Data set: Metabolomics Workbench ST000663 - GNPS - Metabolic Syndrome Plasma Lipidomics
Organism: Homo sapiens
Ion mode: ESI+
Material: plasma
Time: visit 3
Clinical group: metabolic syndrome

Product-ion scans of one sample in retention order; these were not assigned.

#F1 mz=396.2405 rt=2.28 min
```text
71.0872, 5
149.0230, 32
249.0742, 7
295.1927, 100
313.2018, 30
373.2287, 8
379.2192, 21
```

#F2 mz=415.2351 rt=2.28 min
```text
295.1942, 100
313.2057, 36
331.2162, 11
355.2150, 25
373.2192, 8
```

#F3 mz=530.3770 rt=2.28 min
```text
104.1071, 2
341.3036, 14
347.3163, 5
471.3017, 55
530.3766, 100
```

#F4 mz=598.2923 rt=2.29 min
```text
506.2888, 9
598.2939, 100
```

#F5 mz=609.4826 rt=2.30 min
```text
184.0736, 38
185.0788, 5
279.2294, 17
280.2343, 17
293.2499, 12
295.1841, 12
295.1914, 30
313.2005, 12
353.2358, 13
445.3367, 51
453.1850, 51
471.1933, 30
489.2310, 100
489.3159, 27
489.3326, 79
507.3420, 51
551.4301, 8
556.4522, 70
574.4543, 21
591.4604, 8
609.4834, 9
```

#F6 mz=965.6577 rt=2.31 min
```text
649.4020, 50
667.4061, 5
845.6215, 100
863.6299, 10
905.6379, 30
965.6541, 7
```

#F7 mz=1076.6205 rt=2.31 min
```text
546.3495, 100
819.5482, 11
820.5670, 28
1058.6002, 9
1076.6216, 34
```

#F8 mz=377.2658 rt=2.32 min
```text
98.9765, 4
196.9279, 7
256.9647, 83
274.1079, 4
274.9742, 26
295.1933, 12
377.2638, 100
```

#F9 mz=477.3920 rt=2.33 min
```text
223.0529, 24
295.1920, 100
295.2171, 5
296.1920, 14
296.1988, 20
297.1944, 25
297.2125, 9
313.2002, 33
314.1993, 14
315.2058, 14
315.2221, 9
321.0304, 28
355.2182, 15
355.2322, 15
357.2055, 7
357.2215, 7
357.2714, 20
375.2054, 5
377.0969, 36
435.1640, 6
435.1861, 11
441.3766, 33
459.3749, 8
460.2899, 11
477.3857, 58
```

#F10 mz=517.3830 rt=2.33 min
```text
133.0635, 5
209.1414, 10
209.1628, 2
222.1459, 2
223.0499, 12
223.0556, 10
235.1503, 6
237.1408, 9
237.1626, 32
239.1608, 22
241.1971, 8
279.1229, 4
295.1880, 2
297.1258, 22
301.2224, 7
303.2281, 9
303.2478, 9
349.0570, 15
397.1808, 16
405.1175, 46
461.1773, 48
461.1978, 34
500.2450, 12
517.3784, 100
```

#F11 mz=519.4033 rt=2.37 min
```text
279.1120, 16
433.1842, 5
434.1453, 5
459.1846, 10
459.2132, 15
463.1808, 15
502.2284, 21
519.4049, 100
```

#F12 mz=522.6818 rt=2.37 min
```text
104.1061, 16
104.1157, 6
184.0732, 100
339.2924, 5
481.2268, 4
504.3421, 16
504.4347, 6
505.3415, 13
```

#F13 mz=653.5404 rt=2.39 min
```text
59.0629, 20
184.0738, 9
185.0775, 6
337.1821, 2
524.1567, 2
524.3796, 4
546.3506, 7
580.2417, 6
593.4205, 4
609.3223, 4
633.4235, 2
636.2950, 11
636.4053, 1
653.5444, 100
```

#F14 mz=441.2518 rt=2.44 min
```text
321.2099, 100
339.2198, 26
381.2321, 18
```

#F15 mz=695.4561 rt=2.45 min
```text
104.1072, 10
487.2776, 6
546.3469, 4
554.3347, 100
562.3084, 11
580.5342, 5
580.5542, 5
605.2051, 9
635.2416, 4
635.4438, 51
660.4252, 5
661.2043, 4
678.3195, 10
695.4591, 75
```

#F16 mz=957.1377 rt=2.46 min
```text
104.1076, 9
471.3170, 3
487.2723, 12
487.2881, 7
502.7725, 3
524.3718, 11
530.3748, 13
533.2852, 3
533.8119, 8
543.3369, 8
546.3520, 57
562.3064, 3
674.4168, 4
786.4725, 6
786.4943, 3
815.9790, 22
816.0118, 15
816.0481, 9
901.4764, 3
945.4747, 4
957.1453, 100
```

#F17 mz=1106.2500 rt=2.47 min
```text
104.1068, 11
510.7609, 6
511.2765, 3
524.3657, 16
525.3609, 1
525.3812, 5
530.3713, 3
541.2941, 22
541.7935, 10
546.3516, 4
682.4263, 6
682.8953, 1
682.9310, 10
821.4048, 2
823.4852, 8
823.5206, 7
823.5493, 2
824.0097, 13
824.0473, 8
965.0658, 9
965.1093, 6
965.1893, 3
1047.7148, 2
1076.1367, 5
1076.2224, 2
1088.2264, 2
1088.4779, 2
1106.2543, 100
```

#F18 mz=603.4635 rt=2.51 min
```text
321.2100, 100
339.2206, 29
603.4647, 68
```

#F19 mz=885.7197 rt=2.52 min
```text
321.2090, 47
339.2199, 15
603.4645, 100
885.7236, 21
```

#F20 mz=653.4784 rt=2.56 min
```text
59.0626, 7
184.0755, 7
321.2070, 4
371.2269, 100
389.2491, 4
580.2235, 6
581.2273, 5
593.3300, 6
593.4686, 4
636.2859, 11
636.3160, 6
637.3080, 18
```

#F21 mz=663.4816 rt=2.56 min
```text
321.2097, 100
339.2209, 31
381.2333, 9
603.4639, 99
```

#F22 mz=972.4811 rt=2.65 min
```text
581.2408, 17
637.3024, 100
654.3294, 31
972.4784, 17
```

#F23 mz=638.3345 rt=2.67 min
```text
337.0225, 9
393.0856, 7
394.0898, 6
470.1212, 5
525.1804, 11
526.1819, 27
581.2419, 20
582.2468, 100
```

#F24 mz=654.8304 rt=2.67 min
```text
337.0238, 11
393.0862, 11
469.1169, 7
525.1797, 31
581.2411, 89
637.3026, 100
638.3112, 7
```

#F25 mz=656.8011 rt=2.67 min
```text
526.1823, 6
527.1859, 10
582.2448, 11
583.2480, 43
639.3109, 100
```

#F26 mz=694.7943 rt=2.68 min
```text
525.1804, 8
579.5315, 100
581.2426, 15
634.4298, 18
634.4523, 9
637.2977, 25
656.2734, 7
665.3005, 8
```

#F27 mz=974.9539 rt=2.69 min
```text
581.2393, 13
582.2426, 7
583.2456, 6
637.3002, 100
638.3038, 38
639.3084, 30
640.3123, 12
641.3190, 4
654.3289, 13
655.3340, 9
656.3372, 7
659.2852, 49
974.9572, 49
```

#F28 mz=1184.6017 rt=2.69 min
```text
397.2007, 6
531.2727, 100
548.3000, 14
637.3042, 6
1184.6005, 45
```

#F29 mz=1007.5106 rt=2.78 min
```text
88.1150, 8
337.0151, 7
370.3561, 10
371.2386, 14
393.0828, 8
469.1132, 12
469.1382, 15
525.1771, 28
525.2156, 5
553.2522, 9
579.3983, 5
581.2465, 95
637.3032, 100
638.3113, 18
654.3168, 39
677.2681, 10
695.3544, 45
722.0496, 8
724.4034, 69
736.2729, 17
839.3401, 9
839.4260, 4
901.2800, 5
945.4601, 19
945.5122, 7
947.5255, 27
947.5584, 5
1007.5193, 58
```

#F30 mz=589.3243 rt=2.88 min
```text
59.0627, 26
589.3289, 100
```
